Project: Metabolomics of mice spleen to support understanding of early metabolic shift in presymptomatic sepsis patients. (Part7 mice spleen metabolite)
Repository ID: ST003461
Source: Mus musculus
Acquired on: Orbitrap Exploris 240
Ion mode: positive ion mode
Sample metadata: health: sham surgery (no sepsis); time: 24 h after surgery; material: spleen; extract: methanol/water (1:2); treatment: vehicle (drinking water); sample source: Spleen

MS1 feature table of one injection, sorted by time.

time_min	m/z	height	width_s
4.48	236.113	1.0e6	3
4.48	186.076	5.2e5	3
4.48	614.252	5.0e5	3
4.48	638.078	3.1e5	2
4.48	705.180	2.9e5	3
4.48	637.968	2.7e5	3
4.49	404.250	2.1e6	3
4.49	260.197	7.6e5	3
4.49	675.424	5.2e5	3
4.49	675.224	4.9e5	3
4.49	637.164	4.1e5	3
4.49	637.038	3.4e5	4
4.49	636.913	3.2e5	2
4.50	466.277	2.6e6	3
4.50	337.713	7.7e5	3
4.50	356.193	4.0e5	3
4.50	562.854	4.0e5	3
4.51	307.083	2.5e6	3
4.51	213.123	1.4e6	17
4.51	613.159	1.2e6	3
4.51	430.259	6.1e5	3
4.51	667.076	2.8e5	3
4.52	478.604	1.5e6	2
4.52	282.120	1.5e6	3
4.52	249.108	1.4e6	3
4.52	274.187	1.3e6	3
4.52	355.544	1.1e6	2
4.52	289.150	5.4e5	3
4.53	649.168	7.8e5	3
4.53	649.000	6.5e5	4
4.53	708.001	6.3e5	4
4.53	213.134	6.0e5	3
4.53	599.078	4.7e5	3
4.53	707.908	4.6e5	4
4.53	599.309	4.3e5	3
4.53	599.233	3.8e5	4
4.53	778.799	2.6e5	3
4.54	431.261	2.6e6	3
4.54	458.236	1.7e6	4
4.54	659.756	8.8e5	3
4.54	649.084	7.7e5	4
4.54	708.091	7.4e5	3
4.54	648.917	6.3e5	4
4.54	708.181	5.8e5	3
4.54	375.224	5.6e5	3
4.54	609.006	5.6e5	3
4.54	707.817	5.2e5	3
4.54	609.083	5.2e5	3
4.54	599.386	4.9e5	4
4.54	719.643	4.6e5	3
4.54	696.447	3.8e5	3
4.54	389.240	3.6e5	5
4.54	649.418	3.5e5	5
4.54	599.155	3.4e5	4
4.54	608.929	3.2e5	5
4.54	719.733	2.9e5	5
4.54	660.091	2.8e5	3
4.54	636.071	2.7e5	7
4.55	247.129	2.1e6	4
4.55	288.155	1.4e6	6
4.55	480.285	6.7e5	3
4.55	659.673	5.8e5	3
4.55	659.839	5.0e5	3
4.55	659.588	4.9e5	3
4.55	609.161	4.0e5	3
4.55	719.825	3.9e5	3
4.55	638.410	3.6e5	4
4.55	719.550	3.4e5	4
4.55	609.237	2.8e5	3
4.55	674.013	2.7e5	3
4.57	468.600	1.8e6	2
4.57	208.653	9.2e5	3
4.57	290.171	8.6e5	3
4.57	675.417	6.9e5	3
4.57	244.129	6.7e5	3
4.57	416.298	5.9e5	3
4.57	245.113	5.6e5	3
4.57	563.016	4.8e5	3
4.57	200.139	4.0e5	3
4.57	675.618	3.9e5	3
4.57	674.097	3.4e5	4
4.57	843.768	3.4e5	4
4.57	319.161	3.3e5	3
4.57	622.398	2.8e5	5
4.57	674.179	2.7e5	3
4.58	619.876	8.0e5	3
4.58	675.217	7.3e5	3
4.58	562.848	4.5e5	3
4.58	844.020	3.9e5	3
4.58	684.711	3.8e5	4
4.58	627.652	3.0e5	4
4.58	684.619	2.8e5	3
4.58	719.460	2.7e5	3
4.58	696.355	2.6e5	5
4.59	310.140	2.0e6	3
4.59	408.190	2.0e6	3
4.59	229.118	1.7e6	3
4.59	297.108	1.7e6	3
4.59	290.135	1.2e6	3
4.59	197.090	1.2e6	3
4.59	143.082	1.0e6	3
4.59	761.453	7.1e5	2
4.59	272.124	7.0e5	3
4.59	407.686	6.1e5	3
4.59	619.624	5.5e5	3
4.59	115.087	3.8e5	2
4.59	307.169	2.9e5	3
4.59	392.222	2.9e5	3
4.60	283.129	2.2e6	3
4.60	86.096	1.4e6	3
4.60	346.172	9.0e5	3
4.60	249.108	7.5e5	3
4.60	648.632	6.1e5	2
4.60	461.272	5.5e5	3
4.60	648.382	4.5e5	3
4.60	284.122	4.2e5	2
4.60	573.141	3.5e5	3
4.60	508.299	3.0e5	3
4.60	657.902	3.0e5	3
4.61	388.255	1.3e6	3
4.61	666.440	8.3e5	3
4.61	540.986	5.8e5	3
4.61	533.354	5.4e5	3
4.61	649.799	4.1e5	3
4.61	533.153	3.9e5	3
4.61	215.139	3.7e5	3
4.61	345.002	3.7e5	3
4.61	468.220	3.5e5	3
4.61	620.843	3.1e5	4
4.61	649.598	2.9e5	3
4.62	217.118	2.6e6	3
4.62	90.055	1.0e6	3
4.62	150.058	8.9e5	3
4.62	112.051	7.7e5	3
4.62	219.098	5.4e5	3
4.62	338.075	5.3e5	3
4.62	130.050	3.7e5	3
4.63	277.103	1.3e6	3
4.63	222.656	8.3e5	3
4.63	259.092	5.1e5	3
4.63	546.325	4.2e5	3
4.63	258.174	2.9e5	4
4.63	660.119	2.7e5	3
4.64	215.103	2.6e6	3
4.64	332.076	1.1e6	3
4.64	331.234	9.6e5	3
4.64	334.191	6.4e5	2
4.64	292.151	5.4e5	3
4.64	286.187	5.3e5	3
4.65	278.117	2.4e6	3
4.65	629.996	8.6e5	3
4.65	296.172	7.0e5	3
4.65	630.196	6.2e5	3
4.65	630.396	5.5e5	3
4.65	564.665	5.1e5	3
4.65	787.494	4.4e5	3
4.65	787.243	4.4e5	3
4.65	261.090	4.1e5	3
4.65	644.203	3.4e5	3
4.65	644.404	3.3e5	3
4.65	629.795	3.3e5	3
4.65	786.992	2.8e5	3
4.65	525.332	2.7e5	3
4.66	506.955	1.4e6	2
4.66	373.256	8.6e5	3
4.66	248.653	3.2e5	3
4.66	317.218	2.9e5	3
4.68	624.395	1.4e6	3
4.68	339.660	6.1e5	3
4.68	697.956	4.8e5	3
4.68	697.789	4.2e5	3
4.68	667.408	4.1e5	3
4.68	375.235	3.7e5	3
4.68	598.535	3.7e5	3
4.68	667.206	3.4e5	3
4.68	598.392	3.2e5	3
4.69	235.129	1.6e6	3
4.69	204.087	5.8e5	3
4.69	604.578	5.4e5	3
4.69	681.616	2.8e5	3
4.70	335.177	1.7e6	2
4.70	265.085	1.1e6	3
4.70	303.166	1.0e6	3
4.70	767.908	8.8e5	3
4.70	592.973	7.6e5	3
4.70	593.173	6.4e5	3
4.70	741.214	5.1e5	3
4.70	604.377	4.4e5	3
4.70	592.772	4.4e5	3
4.70	755.219	3.9e5	3
4.70	203.613	3.7e5	3
4.70	740.712	3.0e5	3
4.71	559.320	1.1e6	3
4.71	265.687	9.2e5	3
4.71	406.220	8.7e5	3
4.71	344.062	8.6e5	3
4.71	222.656	7.8e5	3
4.71	530.366	6.8e5	3
4.71	607.381	4.6e5	4
4.71	200.074	4.4e5	4
